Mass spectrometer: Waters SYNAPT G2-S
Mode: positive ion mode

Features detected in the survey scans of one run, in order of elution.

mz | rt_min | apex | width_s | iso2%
714.961 | 13.04 | 9.0e2 | 19 | -
714.710 | 13.11 | 8.7e2 | 28 | -
348.361 | 13.11 | 6.2e2 | 21 | -
779.778 | 13.18 | 1.2e3 | 24 | -
857.753 | 13.29 | 1.4e3 | 31 | -
164.144 | 13.29 | 1.0e3 | 84 | -
857.556 | 13.29 | 1.0e3 | 26 | -
268.326 | 13.29 | 7.5e2 | 60 | -
258.134 | 13.32 | 5.0e2 | 18 | -
515.588 | 13.36 | 6.0e2 | 13 | -
284.359 | 13.42 | 9.7e2 | 109 | -
952.830 | 13.48 | 1.0e3 | 15 | -
751.308 | 13.51 | 1.4e3 | 121 | -
280.124 | 13.51 | 7.9e2 | 74 | -
227.245 | 13.54 | 8.0e2 | 41 | -
779.503 | 13.57 | 1.2e3 | 37 | -
952.731 | 13.60 | 1.1e3 | 22 | -
857.854 | 13.60 | 8.7e2 | 25 | -
239.247 | 13.69 | 6.1e2 | 74 | -
779.774 | 13.71 | 1.1e3 | 18 | -
714.881 | 13.75 | 9.9e2 | 17 | -
714.797 | 13.78 | 1.2e3 | 39 | -
685.272 | 13.81 | 9.7e2 | 60 | -
272.285 | 13.84 | 9.0e2 | 103 | -
857.360 | 13.95 | 1.5e3 | 14 | -
779.506 | 13.98 | 1.3e3 | 22 | -
72.087 | 14.01 | 1.2e3 | 83 | -
952.730 | 14.06 | 8.6e2 | 17 | -
835.320 | 14.17 | 9.2e2 | 19 | -
779.689 | 14.22 | 1.7e3 | 44 | -
952.952 | 14.24 | 1.0e3 | 14 | -
280.125 | 14.30 | 1.0e3 | 31 | -
857.354 | 14.33 | 1.5e3 | 20 | -
857.456 | 14.38 | 1.9e3 | 42 | -
779.503 | 14.41 | 1.6e3 | 14 | -
779.778 | 14.48 | 1.5e3 | 25 | -
1071.685 | 14.55 | 1.0e3 | 9 | -
857.656 | 14.60 | 1.9e3 | 45 | -
857.439 | 14.60 | 9.5e2 | 15 | -
258.305 | 14.60 | 9.4e2 | 13 | -
857.761 | 14.75 | 1.6e3 | 24 | -
857.558 | 14.75 | 1.6e3 | 18 | -
